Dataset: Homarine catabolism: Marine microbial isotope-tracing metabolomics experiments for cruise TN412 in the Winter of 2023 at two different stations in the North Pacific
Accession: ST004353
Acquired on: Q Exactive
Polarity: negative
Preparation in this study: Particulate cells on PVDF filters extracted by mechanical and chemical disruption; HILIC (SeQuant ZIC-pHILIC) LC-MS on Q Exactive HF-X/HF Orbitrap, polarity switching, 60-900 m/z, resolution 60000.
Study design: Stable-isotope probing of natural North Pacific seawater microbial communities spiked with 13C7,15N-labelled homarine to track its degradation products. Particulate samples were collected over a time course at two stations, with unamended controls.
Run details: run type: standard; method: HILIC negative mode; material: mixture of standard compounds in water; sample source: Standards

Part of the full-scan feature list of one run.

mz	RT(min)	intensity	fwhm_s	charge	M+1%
211.073	4.40	2.4e5	4	-	-
199.073	4.40	2.4e5	5	-	-
188.057	4.40	2.3e5	8	-	-
137.035	4.40	2.2e5	16	-	-
192.089	4.40	2.2e5	6	-	-
140.046	4.40	2.2e5	5	-	-
257.116	4.40	2.2e5	5	-	-
201.089	4.40	2.2e5	4	-	-
137.046	4.40	2.2e5	5	-	-
164.046	4.40	2.2e5	8	-	-
94.004	4.40	2.1e5	4	-	-
127.050	4.40	2.1e5	5	-	-
205.073	4.40	2.1e5	6	-	-
113.035	4.40	2.1e5	10	-	-
218.105	4.40	2.1e5	4	-	-
227.105	4.40	2.1e5	4	-	-
200.057	4.40	2.1e5	5	-	-
122.071	4.40	2.1e5	20	-	-
176.082	4.40	2.1e5	7	-	-
176.093	4.40	2.0e5	5	-	-
178.073	4.40	2.0e5	4	-	-
95.060	4.40	2.0e5	18	-	-
184.967	4.40	2.0e5	5	-	-
237.089	4.40	2.0e5	4	-	-
242.105	4.40	2.0e5	6	-	-
115.029	4.40	1.9e5	7	-	-
139.050	4.40	1.9e5	5	-	-
119.048	4.40	1.9e5	4	-	-
255.100	4.40	1.9e5	5	-	-
98.035	4.40	1.9e5	25	-	-
137.023	4.40	1.9e5	7	-	-
150.030	4.40	1.8e5	5	-	-
215.094	4.40	1.8e5	7	-	-
141.066	4.40	1.8e5	4	-	-
151.050	4.40	1.8e5	5	-	-
191.057	4.40	1.7e5	5	-	-
214.081	4.40	1.7e5	81	-	-
159.031	4.40	1.7e5	8	-	-
154.061	4.40	1.7e5	6	-	-
110.071	4.40	1.6e5	4	-	-
612.796	4.40	1.6e5	4	-	-
214.109	4.40	1.6e5	5	-	-
145.983	4.40	1.6e5	9	-	-
224.094	4.40	1.6e5	5	-	-
180.077	4.40	1.6e5	5	-	-
251.105	4.40	1.6e5	5	-	-
137.071	4.40	1.5e5	7	-	-
119.035	4.40	1.5e5	11	-	-
146.046	4.40	1.5e5	7	-	-
199.062	4.40	1.5e5	9	-	-
179.093	4.40	1.5e5	5	-	-
226.073	4.40	1.5e5	5	-	-
176.057	4.40	1.5e5	7	-	-
240.100	4.40	1.4e5	5	-	-
82.953	4.40	1.4e5	8	-	-
182.047	4.40	1.4e5	9	-	-
164.057	4.40	1.4e5	5	-	-
217.073	4.40	1.4e5	6	-	-
112.051	4.40	1.4e5	5	-	-
172.070	4.40	1.3e5	4	-	-
80.024	4.40	1.3e5	4	-	-
115.050	4.40	1.3e5	14	-	-
249.970	4.40	1.3e5	11	-	-
185.045	4.40	1.3e5	30	-	-
99.055	4.40	1.2e5	6	-	-
266.116	4.40	1.2e5	5	-	-
268.925	4.40	1.2e5	6	-	-
207.088	4.40	1.2e5	8	-	-
108.032	4.40	1.1e5	5	-	-
97.051	4.40	1.1e5	5	-	-
139.062	4.40	1.1e5	15	-	-
367.882	4.40	1.1e5	21	-	-
203.057	4.40	1.1e5	7	-	-
220.084	4.40	1.1e5	9	-	-
93.020	4.40	1.1e5	7	-	-
108.044	4.40	1.1e5	20	-	-
162.030	4.40	1.1e5	4	-	-
269.116	4.40	1.1e5	6	-	-
170.072	4.40	1.0e5	10	-	-
160.087	4.40	1.0e5	5	-	-
226.110	4.40	9.4e4	21	-	-
126.030	4.40	9.0e4	5	-	-
110.024	4.40	8.9e4	24	-	-
252.100	4.40	8.6e4	22	-	-
347.886	4.40	8.6e4	20	-	-
87.008	4.40	8.5e4	26	-	-
165.041	4.40	8.3e4	26	-	-
240.089	4.40	8.1e4	11	-	-
96.987	4.40	8.0e4	13	-	-
253.084	4.40	7.9e4	13	-	-
168.077	4.40	7.9e4	7	-	-
92.013	4.40	7.8e4	24	-	-
144.043	4.40	7.5e4	5	-	-
100.003	4.40	6.9e4	15	-	-
188.082	4.40	6.8e4	22	-	-
184.007	4.40	6.7e4	23	-	-
141.030	4.40	5.5e4	5	-	-
199.099	4.40	5.2e4	6	-	-
83.032	4.40	5.2e4	12	-	-
106.020	4.40	5.2e4	5	-	-
181.073	4.40	4.9e4	8	-	-
195.067	4.40	4.5e4	7	-	-
123.030	4.43	6.3e4	40	-	-
283.638	4.43	4.8e4	47	-	-
293.176	4.44	4.4e4	15	-	-
211.278	4.44	4.4e4	9	-	-
115.003	4.49	4.5e4	7	-	-
61.027	4.55	7.8e4	47	-	-
92.026	4.55	6.0e4	4	-	-
178.081	4.55	5.8e4	11	-	-
105.032	4.55	4.4e4	10	-	-
61.017	4.57	4.0e5	8	-	-
61.036	4.58	7.8e4	49	-	-
61.017	4.60	3.0e5	8	-	-
211.912	4.60	5.8e4	6	-	-
114.935	4.60	5.4e4	19	-	-
134.046	4.61	1.7e5	9	-	-
115.075	4.64	1.5e5	196	-	-
199.170	4.64	5.5e4	9	-	-
97.003	4.66	5.5e4	76	-	-
473.283	4.67	4.7e4	36	-	-
79.029	4.69	1.7e5	10	-	-
94.004	4.69	1.1e5	10	-	-
66.017	4.69	7.8e4	112	-	-
125.054	4.69	5.8e4	9	-	-
69.008	4.70	3.2e5	34	-	-
135.055	4.70	2.7e5	25	-	-
109.051	4.70	1.5e5	5	-	-
257.116	4.70	9.3e4	6	-	-
131.060	4.70	8.5e4	5	-	-
197.083	4.70	8.4e4	73	-	-
103.029	4.70	8.2e4	13	-	-
176.046	4.70	7.4e4	52	-	-
64.005	4.70	6.5e4	12	-	-
100.003	4.70	5.7e4	15	-	-
186.067	4.70	5.7e4	5	-	-
80.024	4.70	5.5e4	15	-	-
190.081	4.70	5.3e4	12	-	-
120.032	4.70	5.2e4	12	-	-
146.024	4.70	5.0e4	17	-	-
231.100	4.70	4.8e4	16	-	-
115.014	4.70	4.6e4	17	-	-
215.068	4.70	4.4e4	15	-	-
217.084	4.73	7.3e4	5	-	-
126.066	4.73	5.8e4	15	-	-
92.026	4.75	5.7e4	8	-	-
82.048	4.75	5.1e4	17	-	-
96.987	4.75	4.7e4	8	-	-
206.950	4.75	4.4e4	6	-	-
154.087	4.76	6.4e4	68	-	-
175.023	4.76	6.0e4	14	-	-
83.032	4.76	5.1e4	18	-	-
63.991	4.76	4.7e4	5	-	-
212.133	4.76	4.6e4	15	-	-
129.055	4.78	1.2e5	97	-	-
144.043	4.78	4.8e4	10	-	-
115.003	4.79	5.3e4	17	-	-
128.034	4.79	4.7e4	6	-	-
160.087	4.81	6.2e4	7	-	-
171.138	4.82	7.2e4	15	-	-
117.055	4.82	4.5e4	19	-	-
61.998	4.84	1.2e5	25	-	-
114.935	4.84	5.4e4	6	-	-
251.105	4.85	5.8e4	9	-	-
162.030	4.85	4.4e4	6	-	-
136.948	4.87	5.3e4	21	-	-
61.017	4.88	2.9e5	5	-	-
71.013	4.88	6.3e4	36	-	-
612.797	4.90	5.0e4	9	-	-
137.940	4.95	4.5e5	36	-	-
61.001	4.96	3.8e5	10	-	-
135.970	4.96	7.2e4	51	-	-
61.004	4.96	5.9e4	9	-	-
90.970	4.96	5.4e4	6	-	-
87.008	4.96	5.1e4	28	-	-
115.039	4.98	4.2e5	36	-	-
144.043	4.98	5.4e4	15	-	-
110.037	4.98	4.8e4	10	-	-
126.030	4.98	4.6e4	14	-	-
61.017	4.99	4.4e5	5	-	-
135.055	4.99	2.2e5	25	-	-
170.072	4.99	7.8e4	7	-	-
267.100	4.99	6.5e4	11	-	-
129.045	4.99	6.1e4	37	-	-
215.069	4.99	5.8e4	15	-	-
226.073	4.99	5.7e4	16	-	-
203.057	4.99	5.6e4	11	-	-
175.098	4.99	5.6e4	21	-	-
160.087	4.99	4.8e4	21	-	-
231.100	4.99	4.7e4	19	-	-
120.043	4.99	4.4e4	18	-	-
117.020	5.01	1.3e5	18	-	-
252.100	5.01	5.9e4	24	-	-
89.023	5.01	5.9e4	15	-	-
224.094	5.02	8.6e4	38	-	-
242.105	5.02	7.7e4	44	-	-
185.046	5.02	7.7e4	15	-	-
251.105	5.02	6.9e4	25	-	-
214.109	5.02	5.6e4	15	-	-
152.082	5.02	5.4e4	37	-	-
